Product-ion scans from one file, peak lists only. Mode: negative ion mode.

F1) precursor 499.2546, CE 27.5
Tall:
71.013
Medium:
251.165; 72.992; 309.207; 115.003
Short:
481.244; 325.202; 499.250; 223.171; 291.196

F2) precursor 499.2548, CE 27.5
Tall:
71.013
Medium:
251.165; 309.208; 115.003; 72.992
Short:
481.243; 59.012; 152.995; 325.202; 78.958

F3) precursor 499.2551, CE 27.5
Tall:
59.013
Short:
101.023; 73.028; 71.013

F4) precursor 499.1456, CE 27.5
Tall:
85.028; 191.019
Medium:
147.029; 57.033; 129.018
Short:
59.013; 111.008

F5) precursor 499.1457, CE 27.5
Tall:
85.028
Medium:
191.019; 57.033; 147.029; 129.018
Short:
59.012; 134.036; 111.008

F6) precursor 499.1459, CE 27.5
Tall:
85.028; 191.019
Medium:
147.029; 57.033; 129.018
Short:
111.008; 59.013; 71.012; 83.013; 173.009

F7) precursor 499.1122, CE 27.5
Tall:
96.959; 98.024; 133.050
Medium:
96.968; 85.028; 78.958; 191.019
Short:
75.007; 111.008; 72.992

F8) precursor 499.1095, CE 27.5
Tall:
111.008; 173.008
Medium:
85.028; 154.998; 129.018
Short:
72.992; 191.019; 83.013; 96.959; 209.030

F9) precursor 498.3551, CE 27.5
Tall:
454.329; 200.140; 74.023; 498.355; 226.217
Medium:
143.118; 283.239; 73.039; 169.098; 455.332

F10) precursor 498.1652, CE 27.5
Tall:
126.995; 59.013
Medium:
73.028; 71.013; 166.098
Short:
101.023; 68.024; 113.023

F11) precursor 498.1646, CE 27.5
Tall:
59.013; 73.028
Medium:
71.013; 101.023; 126.995; 113.023; 83.013; 68.024
Short:
89.023; 85.028

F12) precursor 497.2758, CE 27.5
Tall:
497.276; 59.013
Medium:
71.013; 293.212; 73.028; 101.023; 455.265; 275.201
Short:
113.023; 437.254

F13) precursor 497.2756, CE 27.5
Tall:
497.276; 59.013
Medium:
293.212; 71.013; 73.028; 101.023; 455.265; 275.202
Short:
437.254; 113.023

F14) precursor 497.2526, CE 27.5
Tall:
329.233; 497.254; 211.134
Medium:
229.144; 78.958; 152.995; 171.102; 110.984; 185.021; 183.139

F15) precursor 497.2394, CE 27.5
Tall:
71.013
Medium:
307.192; 72.992; 185.118; 235.134; 115.003; 97.065; 121.065; 479.229
Short:
309.171

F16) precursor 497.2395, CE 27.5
Tall:
71.013
Medium:
72.992; 307.191; 115.003; 185.117; 235.133; 121.065; 479.230; 97.065
Short:
309.171

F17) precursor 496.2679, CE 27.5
Tall:
152.995; 78.958; 409.236
Short:
96.968; 255.233; 496.267

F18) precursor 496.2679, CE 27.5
Tall:
152.995; 78.958; 409.236
Short:
96.968; 255.233; 496.267

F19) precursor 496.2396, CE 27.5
Tall:
61.987

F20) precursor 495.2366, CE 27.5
Tall:
327.217; 495.239; 78.958
Medium:
171.102; 211.133; 152.995; 229.144; 85.028; 110.984; 135.045

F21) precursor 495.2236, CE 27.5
Tall:
495.224; 451.234; 59.013; 189.091; 135.044; 71.013; 436.210
Medium:
274.157; 101.023; 89.023

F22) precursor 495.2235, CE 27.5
Tall:
274.157; 289.181; 135.044
Medium:
174.068; 290.185; 275.161
Short:
327.217; 175.076; 177.033; 189.091

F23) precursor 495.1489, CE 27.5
Tall:
78.958; 152.995; 59.013; 57.033; 351.106; 99.044
Medium:
101.023; 71.012; 183.027; 125.024

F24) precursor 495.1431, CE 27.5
Tall:
152.995; 78.958; 279.103
Medium:
89.023; 59.013; 71.013; 131.049; 179.056; 119.034; 75.007

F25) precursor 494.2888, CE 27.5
Tall:
255.233; 152.995; 78.958; 494.288
Medium:
61.987; 409.235; 256.236
Short:
238.048; 75.007; 96.968

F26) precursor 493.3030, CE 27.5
Tall:
59.013; 313.238
Medium:
128.992; 89.023; 71.013; 267.233
Short:
101.023; 119.034; 113.023; 126.995

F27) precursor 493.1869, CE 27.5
Tall:
135.044; 165.055
Medium:
107.049; 147.044; 134.036; 445.164
Short:
121.028; 78.958; 297.113; 152.995

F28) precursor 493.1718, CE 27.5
Tall:
265.087; 475.161; 295.098; 151.039; 445.151
Medium:
283.097; 93.033; 59.012; 71.012; 313.107

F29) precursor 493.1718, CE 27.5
Tall:
151.039; 123.044; 181.050
Medium:
59.012; 241.087; 493.171; 283.097; 135.044; 445.150
Short:
150.032

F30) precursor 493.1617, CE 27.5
Tall:
311.104; 387.119; 355.093; 493.160
Medium:
243.114; 337.083; 218.045; 267.113; 160.039; 281.057

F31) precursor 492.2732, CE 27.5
Tall:
295.228; 492.273; 78.958
Medium:
277.217; 195.139; 196.038; 152.995; 140.011; 171.102; 171.006

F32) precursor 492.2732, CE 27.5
Tall:
295.228
Medium:
492.273; 195.138; 277.217; 78.958
Short:
296.231; 140.011; 214.048

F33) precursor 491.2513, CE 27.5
Tall:
59.013; 431.228; 85.028; 71.013; 101.023
Medium:
113.023; 89.023; 161.044; 269.175; 286.039

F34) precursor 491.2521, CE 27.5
Tall:
59.012; 431.228; 85.028; 71.013; 101.023
Medium:
89.023; 269.176; 113.023; 161.045; 152.071

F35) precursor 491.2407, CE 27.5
Tall:
277.217; 473.231; 78.958
Medium:
152.995; 195.006; 138.979
Short:
278.220; 120.969; 474.234; 491.238

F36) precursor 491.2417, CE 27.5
Tall:
309.207; 251.165; 491.237
Medium:
78.958; 223.170; 152.995; 233.154; 291.197; 59.013; 199.038

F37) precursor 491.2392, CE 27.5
Tall:
152.995; 255.233; 78.958
Medium:
409.236; 253.093
Short:
96.968; 59.012; 71.013; 101.023; 256.235

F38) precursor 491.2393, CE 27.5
Tall:
152.995; 78.958; 409.236
Short:
255.233; 96.968; 410.239

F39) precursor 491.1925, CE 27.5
Tall:
299.129
Medium:
160.052; 175.076; 159.044
Short:
150.031; 161.060; 163.039; 300.132; 177.055; 178.063

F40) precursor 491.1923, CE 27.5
Tall:
279.103; 59.013; 89.023; 71.013
Medium:
249.092; 101.023; 119.034; 113.023; 121.028; 173.060

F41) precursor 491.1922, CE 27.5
Tall:
59.013; 89.023; 71.013; 279.102; 281.082; 101.023
Medium:
119.034; 293.082; 113.023; 311.093

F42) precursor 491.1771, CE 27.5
Tall:
133.050; 59.013
Medium:
72.992; 75.007

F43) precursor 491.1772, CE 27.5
Tall:
133.050; 59.013
Medium:
75.007
Short:
72.992

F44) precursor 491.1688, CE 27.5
Tall:
59.012
Medium:
126.995

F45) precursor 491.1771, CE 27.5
Tall:
75.007
Medium:
147.065
Short:
72.992

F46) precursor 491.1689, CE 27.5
Tall:
59.012
Medium:
126.995

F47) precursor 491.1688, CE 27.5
Tall:
59.012
Medium:
126.995

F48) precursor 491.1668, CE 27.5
Tall:
491.167; 329.114; 285.124
Medium:
253.098; 148.039; 59.013; 111.008; 283.108; 85.028; 160.040

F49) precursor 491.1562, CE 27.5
Tall:
329.103; 137.023; 121.029; 491.156; 59.013; 239.071; 311.092; 124.016; 251.071; 281.082

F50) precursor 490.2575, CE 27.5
Tall:
490.257; 293.212; 78.958; 193.123; 275.201
Medium:
196.037; 140.011; 59.013; 231.211; 113.096

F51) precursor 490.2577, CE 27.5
Tall:
293.212; 490.259
Medium:
78.958; 275.202; 235.170; 196.037
Short:
140.011; 195.138; 294.216; 223.133

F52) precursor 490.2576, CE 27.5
Tall:
293.212; 490.258
Medium:
78.958; 275.202; 193.123; 196.037; 140.011; 195.138
Short:
214.048; 294.216

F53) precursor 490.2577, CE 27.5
Tall:
78.958; 490.258
Medium:
171.006; 152.995; 293.212
Short:
96.968; 392.185; 275.200

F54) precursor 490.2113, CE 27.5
Tall:
101.060
Medium:
266.151; 250.156; 126.994; 234.069

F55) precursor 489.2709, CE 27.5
Tall:
489.269; 59.013
Medium:
71.012; 327.218; 211.133; 89.023; 101.023; 309.207
Short:
291.196; 78.958

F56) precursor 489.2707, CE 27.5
Tall:
489.269
Medium:
229.144; 327.217; 59.013; 171.102; 71.013; 101.023; 211.134
Short:
291.196; 85.028

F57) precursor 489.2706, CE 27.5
Tall:
59.012; 89.023; 309.207; 71.013; 407.175; 291.195
Medium:
97.028; 101.023; 179.055; 171.102

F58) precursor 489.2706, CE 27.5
Tall:
309.102; 293.212; 59.013
Medium:
89.023; 78.958; 309.207; 407.139; 197.118; 71.013; 217.003

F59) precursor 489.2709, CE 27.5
Tall:
489.269; 59.013
Medium:
71.012; 327.218; 211.133; 89.023; 101.023; 309.207
Short:
291.196; 78.958

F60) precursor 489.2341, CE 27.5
Tall:
59.013
Medium:
277.123; 146.081
Short:
183.011

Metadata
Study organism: Cucurbita moschata
MS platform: Q Exactive
Data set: Reference metabolome of Cucurbita moschata, several tissues, redundant spectra removed
